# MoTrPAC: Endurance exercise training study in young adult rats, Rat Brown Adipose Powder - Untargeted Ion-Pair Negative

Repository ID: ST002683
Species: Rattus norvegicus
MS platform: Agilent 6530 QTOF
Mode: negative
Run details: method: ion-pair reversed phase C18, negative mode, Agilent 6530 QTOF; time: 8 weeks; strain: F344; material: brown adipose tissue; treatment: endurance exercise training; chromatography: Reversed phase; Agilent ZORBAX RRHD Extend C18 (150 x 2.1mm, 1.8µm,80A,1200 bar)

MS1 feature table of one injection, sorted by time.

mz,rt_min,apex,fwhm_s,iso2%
510.061,8.60,6.3e3,14,-
450.041,8.60,6.1e3,12,-
722.193,8.60,5.4e3,5,-
1169.122,8.60,5.2e3,8,-
509.994,8.60,5.2e3,14,-
879.038,8.60,4.5e3,8,-
1163.104,8.60,4.5e3,11,-
453.016,8.60,2.9e3,12,-
516.011,8.62,1.1e4,14,-
816.045,8.62,4.0e3,12,-
532.044,8.62,2.8e3,9,-
116.929,8.62,2.7e3,6,-
132.924,8.62,2.6e3,27,-
535.018,8.62,2.5e3,10,-
375.132,8.62,2.4e3,6,-
656.175,8.63,6.6e3,6,12
885.055,8.63,4.3e3,10,-
529.004,8.63,3.2e3,13,-
411.042,8.63,3.1e3,4,-
546.065,8.63,2.5e3,5,-
970.034,8.63,2.4e3,7,-
394.091,8.65,5.5e3,6,-
1011.311,8.65,3.2e3,9,-
600.989,8.67,3.8e3,22,-
855.225,8.68,4.5e3,7,24
685.966,8.70,2.8e3,16,-
381.010,8.75,2.6e3,24,-
869.214,8.77,3.2e3,6,-
222.952,8.78,3.0e3,23,-
141.017,8.80,3.3e3,22,-
130.944,8.82,3.8e3,27,-
326.193,8.82,2.6e3,24,-
219.978,8.83,3.9e3,25,-
161.914,8.85,4.3e3,23,-
299.006,8.85,3.7e3,23,-
143.992,8.85,3.5e3,26,-
476.094,8.87,3.3e3,6,-
339.096,8.87,2.6e3,6,-
217.003,8.92,6.4e3,27,-
225.927,8.92,5.2e3,18,-
280.159,8.92,3.8e3,21,-
245.034,8.93,2.5e3,10,-
87.045,8.95,2.3e3,14,-
328.045,8.98,1.1e4,5,-
124.984,8.98,3.1e3,26,-
413.022,8.98,2.4e3,5,-
582.191,9.00,1.0e4,6,-
980.189,9.03,5.8e3,12,-
940.200,9.03,3.8e3,6,-
671.077,9.03,3.7e3,10,-
711.071,9.05,1.3e4,9,-
306.076,9.05,4.5e3,7,-
1090.754,9.05,2.7e3,7,-
917.219,9.05,2.6e3,6,-
482.104,9.05,2.5e3,6,-
731.103,9.05,2.3e3,8,-
305.070,9.07,5.3e3,5,-
844.360,9.07,4.0e3,8,-
607.116,9.07,2.8e3,7,-
652.172,9.07,2.6e3,8,-
667.065,9.08,8.6e3,9,54
1194.786,9.12,4.5e3,5,-
1115.270,9.12,2.3e3,4,-
1166.274,9.13,1.3e4,5,36
1029.221,9.13,6.7e3,6,33
1188.257,9.13,6.7e3,6,31
1051.203,9.13,2.7e3,6,32
576.106,9.15,9.7e3,5,15
485.102,9.15,8.3e3,6,-
740.086,9.15,3.7e3,11,-
417.070,9.15,3.4e3,5,-
641.154,9.15,2.9e3,6,-
734.069,9.15,2.4e3,11,-
146.966,9.17,1.1e4,5,-
279.010,9.17,5.2e3,5,-
272.995,9.17,4.2e3,5,-
397.037,9.17,4.0e3,4,-
391.019,9.17,3.9e3,4,-
625.160,9.17,2.8e3,6,-
1038.020,9.17,2.8e3,5,-
223.979,9.17,2.6e3,5,-
201.997,9.18,2.8e3,6,-
214.989,9.18,2.4e3,9,-
1033.216,9.20,1.2e4,7,-
338.067,9.20,8.4e3,6,-
765.159,9.20,3.1e3,4,-
304.061,9.22,1.2e4,7,-
350.037,9.22,6.8e3,4,-
341.085,9.22,4.4e3,6,-
218.968,9.22,3.0e3,4,-
1149.212,9.22,2.8e3,6,-
250.022,9.22,2.8e3,4,-
354.062,9.22,2.6e3,6,-
726.134,9.22,2.4e3,5,-
1054.677,9.23,1.2e4,5,-
629.135,9.23,9.0e3,7,-
1092.122,9.23,9.0e3,6,15
854.129,9.23,5.9e3,5,-
1192.663,9.23,3.3e3,6,-
938.177,9.23,3.2e3,5,-
1087.145,9.23,2.6e3,6,-
1043.695,9.23,2.5e3,5,-
959.646,9.25,1.3e4,5,-
1160.193,9.25,1.1e4,5,-
192.018,9.25,1.1e4,6,-
1170.683,9.25,1.1e4,5,-
176.936,9.25,1.0e4,6,-
949.157,9.25,9.5e3,5,-
1065.666,9.25,7.9e3,5,-
536.069,9.25,7.1e3,6,-
311.977,9.25,7.0e3,7,-
403.054,9.25,6.4e3,6,-
1036.163,9.25,6.4e3,5,-
960.148,9.25,6.1e3,6,-
1181.673,9.25,5.9e3,6,-
523.013,9.25,5.4e3,7,-
970.639,9.25,4.7e3,6,-
1076.657,9.25,4.4e3,6,-
232.011,9.25,4.2e3,8,-
923.104,9.25,4.0e3,6,-
1058.148,9.25,3.6e3,4,-
519.043,9.25,3.1e3,6,-
979.162,9.25,3.0e3,8,-
506.042,9.25,2.9e3,8,-
198.918,9.25,2.9e3,8,-
308.004,9.25,2.8e3,6,-
881.086,9.27,7.8e3,7,-
670.051,9.27,6.2e3,8,-
768.128,9.27,6.1e3,9,-
399.047,9.27,5.6e3,6,-
564.064,9.27,5.3e3,8,-
309.955,9.27,4.7e3,8,-
903.070,9.27,4.6e3,7,-
181.948,9.27,4.6e3,8,-
1114.106,9.27,4.4e3,7,25
120.981,9.27,4.0e3,6,-
981.629,9.27,3.0e3,6,-
459.015,9.27,2.3e3,7,-
676.064,9.28,9.2e3,9,-
557.092,9.28,8.1e3,10,-
909.082,9.28,4.9e3,9,-
1120.118,9.28,4.7e3,9,-
1136.085,9.28,2.3e3,8,-
163.937,9.30,5.7e3,9,-
528.024,9.30,5.5e3,6,-
295.007,9.30,4.4e3,9,-
761.042,9.30,2.8e3,10,-
1035.213,9.32,1.1e4,5,-
1057.194,9.32,8.6e3,5,-
1079.178,9.32,4.6e3,3,-
322.046,9.32,3.6e3,6,-
868.140,9.32,2.7e3,3,-
698.118,9.33,1.2e4,5,-
815.106,9.33,1.0e4,4,-
837.089,9.33,6.3e3,5,-
635.122,9.33,5.5e3,6,-
1048.125,9.33,3.2e3,4,-
1026.143,9.33,2.9e3,4,-
1009.101,9.33,2.7e3,5,-
798.066,9.35,1.2e4,5,-
689.049,9.35,5.6e3,4,-
626.053,9.35,5.1e3,5,-
820.049,9.35,4.5e3,5,-
876.133,9.35,3.2e3,6,-
854.153,9.35,3.1e3,5,-
859.072,9.35,2.7e3,5,-
665.099,9.37,6.4e3,5,16
622.070,9.37,5.9e3,5,-
1170.124,9.37,5.1e3,5,-
672.009,9.37,4.9e3,7,-
1179.194,9.37,3.0e3,5,-
1192.104,9.37,2.8e3,4,-
1131.103,9.38,9.5e3,4,17
133.014,9.38,6.7e3,6,-
289.018,9.38,4.5e3,5,-
665.989,9.38,2.8e3,6,-
217.992,9.38,2.6e3,5,-
706.000,9.42,4.5e3,6,-
707.016,9.43,7.8e3,7,10
861.073,9.43,5.5e3,9,-
798.012,9.43,5.2e3,7,-
644.031,9.43,4.3e3,7,-
704.042,9.43,4.0e3,7,-
710.060,9.43,3.8e3,7,-
953.137,9.43,3.6e3,7,31
975.118,9.43,3.0e3,9,-
726.030,9.43,2.5e3,8,-
729.005,9.43,2.4e3,8,-
1142.117,9.45,5.8e3,5,19
983.102,9.45,2.7e3,7,-
791.994,9.45,2.4e3,8,-
993.112,9.47,8.8e3,5,19
1015.096,9.47,5.3e3,5,-
620.016,9.47,3.3e3,5,-
1164.102,9.47,3.1e3,6,-
586.095,9.47,3.0e3,6,-
803.103,9.47,2.7e3,4,-
1037.076,9.47,2.4e3,5,-
174.041,9.48,1.1e4,5,-
408.015,9.48,5.2e3,5,-
524.112,9.48,4.0e3,6,-
259.018,9.50,6.8e3,6,-
782.143,9.50,4.3e3,8,-
663.088,9.50,2.8e3,6,-
363.036,9.50,2.7e3,4,-
273.966,9.50,2.4e3,5,-
354.043,9.53,1.0e4,8,-
272.089,9.53,8.4e3,7,-
698.122,9.53,7.5e3,6,-
376.026,9.53,3.7e3,5,-
431.033,9.53,2.4e3,13,-
673.053,9.55,5.8e3,6,-
141.017,9.55,2.9e3,10,-
481.049,9.55,2.3e3,5,-
695.034,9.55,2.3e3,8,-
514.324,9.57,2.5e3,6,-
610.057,9.57,2.5e3,6,-
467.091,9.58,1.0e4,6,-
1051.946,9.58,7.0e3,4,-
124.985,9.58,4.1e3,22,-
640.068,9.58,3.1e3,6,-
219.978,9.58,2.4e3,18,-
996.011,9.58,2.4e3,4,-
217.004,9.60,4.9e3,28,-
703.062,9.60,3.2e3,6,-
225.927,9.60,2.6e3,11,-
749.190,9.62,5.5e3,5,28
161.914,9.62,2.6e3,12,-
392.113,9.62,2.3e3,5,-
750.002,9.65,6.6e3,7,-
659.008,9.65,5.1e3,7,-
905.127,9.65,3.8e3,6,-
834.979,9.65,3.5e3,7,-
662.048,9.65,3.5e3,6,-
743.984,9.65,3.0e3,6,-
576.074,9.65,3.0e3,6,-
656.033,9.65,2.8e3,6,-
828.965,9.65,2.5e3,8,-
657.990,9.65,2.5e3,7,-
1183.082,9.66,5.1e3,6,22
382.100,9.66,5.0e3,7,-
791.081,9.66,4.3e3,6,-
687.052,9.66,3.2e3,7,-
1155.086,9.66,3.1e3,6,-
1177.066,9.66,2.9e3,6,25
704.110,9.66,2.6e3,11,-
566.123,9.66,2.4e3,7,-
834.087,9.66,2.3e3,5,-
810.049,9.68,7.3e3,5,14
135.030,9.68,4.5e3,7,-
832.034,9.68,3.4e3,5,-
228.998,9.68,2.9e3,6,-
917.012,9.68,2.3e3,5,-
1001.086,9.70,5.6e3,4,-
207.015,9.70,3.5e3,7,-
1023.070,9.70,3.2e3,5,-
160.045,9.71,1.3e4,5,-
115.005,9.71,5.7e3,5,-
962.065,9.71,4.3e3,5,-
161.048,9.71,3.1e3,5,-
245.022,9.73,7.5e3,5,-
242.048,9.73,4.3e3,5,-
678.097,9.73,4.2e3,6,23
526.996,9.73,2.9e3,5,-
487.972,9.75,4.0e3,5,-
424.978,9.75,2.4e3,5,-
137.039,9.76,3.8e3,5,-
119.036,9.76,2.5e3,7,-
130.945,9.76,2.5e3,6,-
222.015,9.76,2.3e3,4,-
827.047,9.78,1.3e4,4,7
764.052,9.78,1.2e4,4,-
59.015,9.78,7.4e3,10,-
849.027,9.78,4.2e3,4,-
369.277,9.78,3.7e3,8,-
939.068,9.78,3.5e3,4,-
195.994,9.80,6.4e3,5,-
697.147,9.80,4.0e3,14,-
124.009,9.80,3.6e3,4,-
152.003,9.80,2.6e3,4,-
959.985,9.81,1.1e4,4,-
938.004,9.81,1.0e4,4,-
1057.953,9.81,4.9e3,4,-
455.058,9.81,4.2e3,4,-
216.911,9.81,2.5e3,4,-
194.928,9.85,1.1e4,6,-
904.016,9.85,7.1e3,5,27
1001.981,9.85,4.3e3,4,-
800.034,9.85,3.2e3,6,26
696.144,9.86,1.3e4,13,-
806.049,9.86,8.8e3,6,15
760.070,9.86,3.7e3,6,-
926.000,9.86,2.4e3,5,-
540.054,9.88,8.4e3,6,-
765.063,9.88,5.7e3,7,-
1011.180,9.88,3.6e3,6,20
424.126,9.88,3.0e3,5,-
662.102,9.90,1.3e4,7,-
1004.114,9.90,1.0e4,4,12
725.098,9.90,6.7e3,7,-
749.094,9.90,3.8e3,8,-
768.102,9.90,3.5e3,7,-
771.077,9.91,1.3e4,7,19
338.989,9.91,9.1e3,6,-
1026.095,9.91,5.4e3,5,-
856.058,9.91,3.9e3,7,-
1129.100,9.91,2.9e3,7,-
747.080,9.91,2.3e3,6,-
448.004,9.93,1.2e4,6,-
1135.110,9.93,1.0e4,4,12
766.023,9.93,4.4e3,4,-
1157.092,9.93,3.8e3,5,-
523.990,9.93,3.4e3,7,-
1089.132,9.93,3.1e3,6,-
594.062,9.93,2.5e3,7,-
875.034,9.95,1.1e4,5,14
999.110,9.95,5.6e3,5,-
657.058,9.95,5.2e3,6,-
897.016,9.95,4.2e3,5,-
1021.093,9.95,4.2e3,4,-
675.090,9.95,2.6e3,7,-
530.007,9.95,2.4e3,5,-
532.982,9.96,7.8e3,6,-
617.960,9.96,3.6e3,6,-
376.119,9.98,4.4e3,6,-
353.006,9.98,3.5e3,5,-
219.978,9.98,2.7e3,33,-
609.130,10.00,1.1e4,11,-
640.031,10.00,3.3e3,6,-
405.029,10.01,5.6e3,5,-
405.072,10.01,3.6e3,5,-
298.070,10.03,6.4e3,6,-
275.997,10.03,5.3e3,7,-
297.980,10.03,3.3e3,7,-
435.958,10.03,3.0e3,6,-
805.145,10.05,9.8e3,6,26
876.164,10.05,3.6e3,5,-
898.146,10.05,2.5e3,4,-
706.121,10.06,1.0e4,6,18
1089.185,10.06,5.7e3,6,25
389.079,10.06,3.9e3,5,-
790.036,10.06,3.7e3,4,52
1111.169,10.06,3.2e3,4,-
787.039,10.06,2.5e3,5,-
788.037,10.06,2.3e3,6,-
785.081,10.06,2.3e3,7,-
791.097,10.08,4.5e3,7,-
720.143,10.08,2.9e3,11,-
700.105,10.08,2.6e3,6,-
246.017,10.08,2.5e3,8,-
769.116,10.08,2.3e3,6,-
763.098,10.08,2.3e3,7,-
960.176,10.10,3.7e3,6,29
493.107,10.11,1.3e4,6,14
938.194,10.11,1.2e4,6,-
605.136,10.11,6.0e3,6,-
457.603,10.11,5.9e3,6,-
515.088,10.11,2.3e3,5,-
803.838,10.13,4.4e3,11,-
948.184,10.13,3.2e3,6,31
443.124,10.13,2.3e3,6,-
700.174,10.15,4.9e3,7,-
668.148,10.15,3.4e3,6,-
871.229,10.15,2.4e3,6,-
124.984,10.16,5.7e3,22,-
399.100,10.20,1.1e4,6,-
644.147,10.20,5.2e3,6,-
964.229,10.20,4.1e3,6,15
540.073,10.20,3.1e3,7,-
633.127,10.21,2.4e3,42,-
467.182,10.23,9.0e3,5,-
726.171,10.26,3.1e3,6,-
161.914,10.26,2.5e3,31,-
422.087,10.30,4.2e3,6,-
143.992,10.33,2.4e3,24,-
225.927,10.35,5.1e3,16,-
141.017,10.36,3.1e3,24,-
345.135,10.38,6.8e3,6,-
521.984,10.38,2.5e3,37,-
694.129,10.40,1.0e4,6,24
716.110,10.40,2.3e3,6,-
326.193,10.41,4.0e3,36,-
495.020,10.41,3.2e3,5,-
388.061,10.43,5.3e3,6,-
410.043,10.43,5.3e3,5,-
832.061,10.43,3.1e3,6,-
403.008,10.43,2.5e3,5,-
493.106,10.50,3.5e3,6,-
741.810,10.51,2.5e3,11,-
395.882,10.51,2.4e3,12,-
826.786,10.51,2.3e3,5,-
571.854,10.53,4.8e3,9,-
462.067,10.53,3.4e3,5,-
656.832,10.53,3.3e3,10,-
713.258,10.55,1.2e4,5,13
600.067,10.55,8.3e3,5,-
798.235,10.55,7.0e3,5,-
509.140,10.55,4.8e3,6,-
231.944,10.55,3.0e3,11,-
764.006,10.55,2.5e3,5,-
